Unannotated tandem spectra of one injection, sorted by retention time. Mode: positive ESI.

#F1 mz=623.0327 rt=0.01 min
|Peak m/z|Relative|
|:-:|:-:|
|540.006|100|
|623.032|89|
|477.989|41|
|558.019|35|
|475.992|25|
|393.970|24|
|455.989|21|
|415.972|15|
|331.953|13|
|413.977|13|

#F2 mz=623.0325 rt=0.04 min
|Peak m/z|Relative|
|:-:|:-:|
|540.005|100|
|623.033|88|
|477.987|39|
|558.019|36|
|393.970|25|
|475.993|25|
|455.987|20|
|413.977|16|
|415.969|13|
|541.010|13|

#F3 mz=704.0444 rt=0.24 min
|Peak m/z|Relative|
|:-:|:-:|
|226.950|100|
|158.964|15|
|362.927|13|
|294.935|7|
|227.955|5|
|228.948|4|
|430.917|4|
|430.883|3|

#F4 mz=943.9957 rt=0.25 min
|Peak m/z|Relative|
|:-:|:-:|
|226.951|100|
|362.922|42|
|242.926|27|
|430.918|27|
|158.962|16|
|258.894|11|
|174.943|11|
|498.900|10|
|242.893|7|
|943.991|7|

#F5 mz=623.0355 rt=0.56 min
|Peak m/z|Relative|
|:-:|:-:|
|540.006|100|
|623.032|90|
|477.989|35|
|558.017|32|
|393.970|25|
|475.991|24|
|455.987|21|
|415.972|17|
|413.977|15|
|541.011|13|

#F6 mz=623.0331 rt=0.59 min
|Peak m/z|Relative|
|:-:|:-:|
|540.006|100|
|623.032|94|
|477.991|35|
|558.016|35|
|475.993|27|
|455.990|22|
|393.969|22|
|413.974|18|
|415.971|13|
|541.005|12|

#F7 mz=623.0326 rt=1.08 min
|Peak m/z|Relative|
|:-:|:-:|
|540.006|100|
|623.032|98|
|477.990|45|
|558.017|32|
|393.970|26|
|455.991|24|
|475.993|24|
|415.973|18|
|413.978|17|
|331.954|13|

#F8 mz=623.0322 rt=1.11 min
|Peak m/z|Relative|
|:-:|:-:|
|540.005|100|
|623.032|91|
|477.990|42|
|558.017|34|
|393.970|23|
|475.992|22|
|455.984|20|
|415.971|16|
|413.976|13|
|331.951|13|

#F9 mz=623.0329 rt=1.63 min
|Peak m/z|Relative|
|:-:|:-:|
|540.006|100|
|623.032|81|
|477.990|36|
|558.015|33|
|475.994|23|
|393.970|21|
|455.989|19|
|415.971|15|
|413.977|14|
|541.007|14|

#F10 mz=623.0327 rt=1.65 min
|Peak m/z|Relative|
|:-:|:-:|
|540.006|100|
|623.032|84|
|558.015|35|
|477.988|34|
|393.972|25|
|475.996|23|
|455.988|19|
|413.976|17|
|415.971|14|
|331.952|13|

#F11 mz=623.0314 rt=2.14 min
|Peak m/z|Relative|
|:-:|:-:|
|540.006|100|
|623.033|82|
|477.989|38|
|558.014|31|
|393.971|23|
|455.990|22|
|475.994|19|
|413.977|17|
|415.974|15|
|331.955|12|

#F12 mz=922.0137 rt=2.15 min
|Peak m/z|Relative|
|:-:|:-:|
|922.011|100|
|789.996|4|
|301.134|3|
|566.960|1|
|664.702|1|
|95.017|1|
|790.992|1|
|339.940|1|
|917.008|1|

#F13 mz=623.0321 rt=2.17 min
|Peak m/z|Relative|
|:-:|:-:|
|540.006|100|
|623.034|98|
|477.992|44|
|558.015|36|
|393.972|25|
|475.990|23|
|455.989|22|
|331.956|16|
|415.971|16|
|541.011|15|

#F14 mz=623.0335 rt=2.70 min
|Peak m/z|Relative|
|:-:|:-:|
|540.007|100|
|623.032|90|
|477.988|41|
|558.017|37|
|475.994|26|
|393.968|22|
|455.986|18|
|413.977|15|
|415.975|13|
|331.953|12|

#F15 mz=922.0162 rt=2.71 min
|Peak m/z|Relative|
|:-:|:-:|
|922.016|100|
|301.073|53|
|302.074|6|
|226.022|2|
|279.094|2|
|301.139|2|
|303.077|2|
|304.082|2|

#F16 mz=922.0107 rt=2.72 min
|Peak m/z|Relative|
|:-:|:-:|
|922.016|100|
|301.069|32|
|302.079|5|
|789.989|4|
|677.994|3|
|300.995|2|
|302.046|2|
|301.127|2|
|226.031|2|
|303.056|1|

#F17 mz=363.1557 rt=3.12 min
|Peak m/z|Relative|
|:-:|:-:|
|194.083|100|
|152.070|96|
|273.121|23|
|153.072|18|
|166.084|17|
|195.088|12|
|275.143|12|
|182.079|11|
|283.103|11|
|122.101|10|

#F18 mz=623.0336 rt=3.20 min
|Peak m/z|Relative|
|:-:|:-:|
|540.005|100|
|623.033|93|
|477.991|41|
|558.015|36|
|393.971|29|
|475.994|25|
|455.986|25|
|413.977|17|
|415.973|15|
|331.952|15|

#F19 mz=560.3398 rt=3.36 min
|Peak m/z|Relative|
|:-:|:-:|
|144.101|100|
|102.058|19|
|102.092|11|
|375.082|9|
|100.077|8|
|145.098|7|
|407.132|7|
|323.156|7|
|186.964|6|
|374.132|6|

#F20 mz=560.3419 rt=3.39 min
|Peak m/z|Relative|
|:-:|:-:|
|144.103|100|
|102.058|20|
|102.094|11|
|145.106|8|
|144.059|5|
|123.083|3|

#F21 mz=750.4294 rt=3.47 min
|Peak m/z|Relative|
|:-:|:-:|
|158.117|100|
|144.105|83|
|159.124|13|
|145.106|10|
|102.056|10|
|590.375|10|
|114.095|9|
|188.086|9|
|303.139|8|
|574.318|8|

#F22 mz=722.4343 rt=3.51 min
|Peak m/z|Relative|
|:-:|:-:|
|144.104|100|
|145.102|15|
|102.093|15|
|158.113|10|
|102.061|10|
|604.384|10|
|170.114|9|
|586.344|9|
|221.160|7|
|145.083|7|

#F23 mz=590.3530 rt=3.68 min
|Peak m/z|Relative|
|:-:|:-:|
|123.081|100|
|590.348|54|
|363.214|29|
|113.060|23|
|137.092|21|
|179.105|17|
|289.183|16|
|193.123|15|
|233.152|15|
|149.101|14|

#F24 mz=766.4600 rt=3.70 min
|Peak m/z|Relative|
|:-:|:-:|
|158.118|100|
|116.101|24|
|606.327|14|
|159.125|9|
|116.071|8|
|590.340|6|
|233.130|5|
|179.107|5|
|114.094|5|
|469.168|5|

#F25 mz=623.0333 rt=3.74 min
|Peak m/z|Relative|
|:-:|:-:|
|623.032|100|
|540.004|97|
|477.989|43|
|558.017|31|
|475.993|23|
|393.973|22|
|455.986|17|
|413.975|14|
|331.953|14|
|541.012|13|

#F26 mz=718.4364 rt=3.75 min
|Peak m/z|Relative|
|:-:|:-:|
|144.103|100|
|158.119|73|
|130.083|20|
|361.209|14|
|170.119|12|
|379.209|12|
|301.134|10|
|187.101|10|
|116.075|10|
|145.106|7|

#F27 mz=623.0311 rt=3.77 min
|Peak m/z|Relative|
|:-:|:-:|
|623.033|100|
|540.006|95|
|558.018|35|
|477.990|35|
|475.994|25|
|393.970|21|
|455.987|19|
|415.971|15|
|413.973|14|
|331.953|12|

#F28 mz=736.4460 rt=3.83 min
|Peak m/z|Relative|
|:-:|:-:|
|144.102|100|
|158.120|52|
|145.105|14|
|159.117|11|
|379.214|7|
|102.091|7|
|558.322|6|
|127.078|5|
|361.198|5|
|102.057|5|

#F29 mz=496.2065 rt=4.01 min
|Peak m/z|Relative|
|:-:|:-:|
|243.112|100|
|285.123|83|
|255.111|66|
|303.134|55|
|301.118|37|
|194.081|26|
|225.078|22|
|166.086|21|
|256.114|19|
|244.115|17|

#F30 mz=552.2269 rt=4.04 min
|Peak m/z|Relative|
|:-:|:-:|
|552.224|100|
|534.230|25|
|549.259|19|
|148.002|11|
|373.234|11|
|536.225|11|
|549.180|10|
|490.236|9|
|460.247|8|
|550.266|8|

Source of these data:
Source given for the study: animalia
MS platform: maXis
Preparation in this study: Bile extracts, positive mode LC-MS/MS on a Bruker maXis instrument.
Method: positive mode LC-MS/MS, maXis
Material: bile
Study: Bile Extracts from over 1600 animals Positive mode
